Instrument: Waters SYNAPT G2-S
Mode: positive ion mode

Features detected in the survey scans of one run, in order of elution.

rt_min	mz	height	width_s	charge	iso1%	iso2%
14.02	221.164	2.3e2	16	-	-	-
14.02	471.786	2.1e2	23	-	-	-
14.02	235.874	2.0e2	44	-	-	-
14.02	426.788	1.8e2	20	-	-	-
14.02	234.939	1.8e2	21	-	-	-
14.02	341.848	1.7e2	28	-	-	-
14.02	107.951	1.6e2	36	-	-	-
14.02	216.872	1.6e2	28	-	-	-
14.02	203.921	1.5e2	28	-	-	-
14.08	367.828	8.1e2	36	-	-	-
14.08	348.886	5.9e2	36	-	-	-
14.08	453.782	5.4e2	13	-	-	-
14.08	128.972	4.4e2	36	-	-	-
14.08	153.912	3.6e2	40	-	-	-
14.08	233.879	2.7e2	39	-	-	-
14.08	210.946	2.5e2	52	-	-	-
14.08	157.963	2.4e2	32	-	-	-
14.08	226.893	2.3e2	47	-	-	-
14.08	171.421	1.9e2	39	-	-	-
14.16	271.906	3.1e2	36	-	-	-
14.16	210.409	2.4e2	36	-	-	-
14.16	379.825	1.9e2	44	-	-	-
14.16	241.882	1.9e2	32	-	-	-
14.16	264.345	1.8e2	36	-	-	-
14.21	100.933	5.2e2	20	-	-	-
14.21	263.861	2.8e2	24	-	-	-
14.21	446.804	2.1e2	24	-	-	-
14.21	324.833	2.0e2	20	-	-	-
14.21	129.982	1.9e2	63	-	-	-
14.21	202.964	1.6e2	44	-	-	-
14.27	295.871	2.4e2	36	-	-	-
14.27	297.873	2.2e2	47	-	-	-
14.27	207.904	1.8e2	43	-	-	-
14.35	387.831	3.0e2	31	-	-	-
14.35	260.891	2.9e2	36	-	-	-
14.35	399.799	2.9e2	44	-	-	-
14.35	210.930	2.8e2	55	-	-	-
14.35	248.359	2.8e2	44	-	-	-
14.40	243.898	4.5e2	24	-	-	-
14.40	289.915	1.7e2	24	-	-	-
14.40	369.841	1.6e2	31	-	-	-
14.40	417.876	1.3e2	28	-	-	-
14.48	274.889	2.8e2	28	-	-	-
14.48	386.835	2.7e2	63	-	-	-
14.48	149.962	2.3e2	21	-	-	-
14.48	138.056	1.4e2	51	-	-	-
14.48	484.759	1.2e2	28	-	-	-
14.54	453.788	2.4e2	28	-	-	-
14.54	231.887	1.9e2	31	-	-	-
14.62	219.934	2.8e2	39	-	-	-
14.73	325.860	3.4e2	39	-	-	-
14.73	284.851	2.3e2	20	-	-	-
